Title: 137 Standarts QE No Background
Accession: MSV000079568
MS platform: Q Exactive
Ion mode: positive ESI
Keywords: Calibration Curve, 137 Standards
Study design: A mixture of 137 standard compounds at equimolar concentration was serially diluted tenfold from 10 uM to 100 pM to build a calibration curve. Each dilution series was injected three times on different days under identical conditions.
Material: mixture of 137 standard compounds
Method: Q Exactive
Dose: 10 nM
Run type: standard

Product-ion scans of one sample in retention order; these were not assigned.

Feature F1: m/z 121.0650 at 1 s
Peak m/z,height [%]
79.0549,5
81.0453,10
91.0548,19
93.0704,100
95.0495,11
99.9076,1
103.0545,4
105.0449,2
105.0703,5
121.0649,50

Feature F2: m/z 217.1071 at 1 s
Peak m/z,height [%]
83.0497,4
89.0604,8
101.0599,7
111.0444,53
129.0551,7
129.0699,7
130.0323,8
155.0703,98
156.1182,4
173.0810,100
192.9721,3
217.1055,69

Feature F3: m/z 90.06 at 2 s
Peak m/z,height [%]
77.9994,12
78.9996,4
79.0184,4
84.9463,8
87.0046,95
88.0048,100

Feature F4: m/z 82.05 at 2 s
Peak m/z,height [%]
79.0185,22
80.0081,10
80.0582,26
82.0487,37
82.0532,100

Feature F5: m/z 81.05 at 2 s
Peak m/z,height [%]
79.0186,11
79.0549,100

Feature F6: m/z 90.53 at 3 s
Peak m/z,height [%]
78.9995,4
79.0185,5
84.9463,8
87.0046,2
88.0048,100

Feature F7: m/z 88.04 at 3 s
Peak m/z,height [%]
77.0019,7
79.0181,1
84.0071,1
85.0075,14
86.0069,33
88.0399,100

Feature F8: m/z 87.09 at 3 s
Peak m/z,height [%]
77.9993,3
83.1093,1
85.0073,9
87.0922,100

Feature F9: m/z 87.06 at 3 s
Peak m/z,height [%]
77.9995,10
85.0075,100

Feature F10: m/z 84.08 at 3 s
Peak m/z,height [%]
83.0606,2
83.9764,8
84.0452,26
84.0563,100
84.0643,72

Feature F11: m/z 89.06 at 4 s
Peak m/z,height [%]
77.9994,19
84.0034,2
86.0069,4
87.0046,100
89.0603,2

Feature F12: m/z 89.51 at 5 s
Peak m/z,height [%]
75.4967,5
77.9994,31
86.5061,2
87.0046,100
87.5062,2

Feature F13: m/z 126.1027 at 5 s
Peak m/z,height [%]
82.0657,2
83.0609,2
84.0563,3
84.9382,4
84.9603,100
85.0766,2
86.0844,3
99.0921,1
102.9486,6
102.9707,11
109.0764,8
120.9811,1
126.1027,11

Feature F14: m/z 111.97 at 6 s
Peak m/z,height [%]
79.9972,2
82.0657,2
83.0612,2
83.0863,2
85.9393,2
87.9481,2
88.0048,9
88.9529,48
89.0026,100
94.0737,3
95.0610,5
97.0764,4
98.0077,39
107.0015,3
111.9685,23

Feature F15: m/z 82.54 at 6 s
Peak m/z,height [%]
80.0351,100

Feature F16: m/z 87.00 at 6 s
Peak m/z,height [%]
77.9993,34
85.0074,100

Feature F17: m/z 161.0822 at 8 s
Peak m/z,height [%]
79.0297,9
92.0500,5
93.0453,37
94.0408,1
94.0530,1
95.0609,11
96.0450,12
105.0455,2
107.0608,3
108.0562,5
110.0604,2
111.0559,7
117.0702,1
119.0607,14
120.0559,65
121.0638,17
133.0648,6
133.1013,1
134.0713,13
136.0509,2
144.0562,2
161.0824,100

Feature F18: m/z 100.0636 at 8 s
Peak m/z,height [%]
80.0582,2
82.0738,15
83.0862,16
85.0402,100

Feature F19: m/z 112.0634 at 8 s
Peak m/z,height [%]
83.0609,25
112.0636,100

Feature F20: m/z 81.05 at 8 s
Peak m/z,height [%]
79.0549,100

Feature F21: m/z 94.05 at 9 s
Peak m/z,height [%]
79.0549,3
94.0531,100

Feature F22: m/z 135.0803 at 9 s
Peak m/z,height [%]
77.0389,1
78.0890,1
79.0548,28
84.0324,1
89.0604,2
91.0548,12
93.0452,26
93.0703,15
94.0531,30
95.0496,19
95.0609,5
105.0453,2
105.0703,7
107.0496,38
107.0859,100
109.0653,3
117.0696,2
119.0856,5
135.0799,77

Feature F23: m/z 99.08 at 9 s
Peak m/z,height [%]
79.0549,21
81.0341,1
81.0705,100
99.0809,33

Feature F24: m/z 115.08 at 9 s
Peak m/z,height [%]
79.0549,10
83.0498,3
87.0445,4
97.0291,4
97.0652,100
97.1016,4

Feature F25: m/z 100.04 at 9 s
Peak m/z,height [%]
80.0583,5
82.0738,32
83.0861,33
85.0402,100
100.0401,17

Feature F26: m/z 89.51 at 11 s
Peak m/z,height [%]
75.4967,5
77.9994,30
87.0046,100
87.5062,3

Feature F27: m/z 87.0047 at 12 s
Peak m/z,height [%]
77.9994,27
85.0074,7
87.0046,100

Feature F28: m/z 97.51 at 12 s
Peak m/z,height [%]
77.0019,25
79.0550,7
79.9494,8
86.0071,100
88.9531,9
90.9482,30
95.0122,3

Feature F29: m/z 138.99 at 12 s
Peak m/z,height [%]
79.9495,30
83.0500,2
93.0705,3
97.9600,12
98.9620,2
114.9713,2
115.9704,100
116.9723,12
121.0287,11
121.1013,2

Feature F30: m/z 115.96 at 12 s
Peak m/z,height [%]
75.0267,95
79.9493,5
85.9229,3
88.0762,6
88.9531,3
92.9486,32
93.0371,100
98.0686,4
112.0452,3
113.9636,4
115.9638,26

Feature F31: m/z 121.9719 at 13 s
Peak m/z,height [%]
80.9456,73
84.9600,1
98.9560,22
116.9664,100

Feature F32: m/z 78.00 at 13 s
Peak m/z,height [%]
75.4969,100
77.9995,83

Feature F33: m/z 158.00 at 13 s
Peak m/z,height [%]
78.9976,12
97.0081,27
102.0916,2
106.9923,90
111.9688,5
113.9640,2
115.8975,1
125.0027,100
127.9590,1
158.0030,6

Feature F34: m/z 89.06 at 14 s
Peak m/z,height [%]
77.9994,29
86.0074,4
87.0046,100
89.0601,2

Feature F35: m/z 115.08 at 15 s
Peak m/z,height [%]
78.9505,3
79.0546,3
88.9689,4
90.9482,17
91.9485,16
97.0652,100
97.1014,3

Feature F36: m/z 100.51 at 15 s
Peak m/z,height [%]
76.9987,5
82.0739,13
82.9425,14
83.0497,88
83.0861,41
86.0042,23
86.0543,3
89.0025,100
98.0077,32

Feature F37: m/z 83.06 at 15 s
Peak m/z,height [%]
80.0351,51
83.0607,100

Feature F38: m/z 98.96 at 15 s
Peak m/z,height [%]
77.9994,18
79.0550,2
80.9456,23
81.0705,18
87.0046,100
88.0048,9
90.9483,7
96.0099,8
97.0099,2

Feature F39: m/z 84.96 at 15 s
Peak m/z,height [%]
84.9603,100
85.0073,1
85.0290,15
85.0653,12

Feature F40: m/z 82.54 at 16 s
Peak m/z,height [%]
80.0351,100

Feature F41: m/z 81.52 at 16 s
Peak m/z,height [%]
79.0185,81
79.0550,100

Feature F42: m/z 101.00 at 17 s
Peak m/z,height [%]
80.9460,2
82.0117,2
82.9425,7
83.0497,100
83.0860,4
89.0024,25
98.0078,4
101.0033,3

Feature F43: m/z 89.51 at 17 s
Peak m/z,height [%]
77.9994,28
87.0046,100

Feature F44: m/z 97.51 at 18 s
Peak m/z,height [%]
77.0021,17
79.0549,10
79.9496,24
86.0074,100
88.9528,9
90.9484,43
95.0122,7

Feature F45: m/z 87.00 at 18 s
Peak m/z,height [%]
77.9994,100
85.0079,21

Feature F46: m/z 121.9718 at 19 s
Peak m/z,height [%]
80.9457,71
98.9561,22
116.9665,100

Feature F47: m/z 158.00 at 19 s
Peak m/z,height [%]
78.9977,13
97.0081,22
102.0914,2
106.9924,86
111.9689,6
113.9641,1
125.0027,100
158.0026,5

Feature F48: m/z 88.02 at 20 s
Peak m/z,height [%]
76.9986,11
79.0185,13
85.0076,7
86.0076,100
88.0222,24

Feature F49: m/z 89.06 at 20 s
Peak m/z,height [%]
77.9994,25
86.0069,4
87.0046,100

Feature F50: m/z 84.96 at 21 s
Peak m/z,height [%]
84.9603,100
85.0290,17
85.0655,13

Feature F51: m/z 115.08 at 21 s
Peak m/z,height [%]
79.0549,3
90.9482,15
91.9489,5
93.9230,3
97.0297,3
97.0653,100
97.1019,4

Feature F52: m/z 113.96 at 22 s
Peak m/z,height [%]
79.0548,4
90.9482,100
91.0581,3
96.0813,3
100.9436,1
108.9587,8

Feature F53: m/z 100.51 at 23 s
Peak m/z,height [%]
76.9990,5
79.9970,4
82.0736,6
82.9424,13
83.0498,100
83.0861,30
86.0042,17
89.0026,78
96.8861,3
98.0079,22

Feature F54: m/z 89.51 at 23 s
Peak m/z,height [%]
75.4967,6
77.9994,28
87.0046,100
87.5061,3

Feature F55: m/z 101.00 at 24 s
Peak m/z,height [%]
82.0114,2
82.9427,7
83.0498,100
83.0863,4
89.0026,18
90.0010,2
94.9438,2
98.0077,2
101.0034,2

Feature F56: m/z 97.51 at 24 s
Peak m/z,height [%]
76.9985,8
77.0023,7
78.9504,5
79.0549,7
79.9495,16
86.0076,100
88.9530,6
90.9483,33
95.0092,8

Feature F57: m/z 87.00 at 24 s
Peak m/z,height [%]
77.9994,100
85.0073,22

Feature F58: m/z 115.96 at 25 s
Peak m/z,height [%]
75.0268,90
88.0762,6
92.9487,17
93.0372,100
100.8694,3
115.9636,7

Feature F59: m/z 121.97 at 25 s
Peak m/z,height [%]
80.9457,79
98.9561,22
116.9665,100

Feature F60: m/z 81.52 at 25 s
Peak m/z,height [%]
79.0184,69
79.0548,100

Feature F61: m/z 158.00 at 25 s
Peak m/z,height [%]
78.9977,13
97.0080,25
102.0918,6
106.9924,89
111.9689,5
113.9634,2
116.9659,1
125.0027,100
133.9506,1
158.0036,2

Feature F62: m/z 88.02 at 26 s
Peak m/z,height [%]
76.9986,21
79.0185,15
86.0069,100
88.0223,45

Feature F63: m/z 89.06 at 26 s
Peak m/z,height [%]
77.9994,26
86.0075,5
87.0046,100
89.0603,2
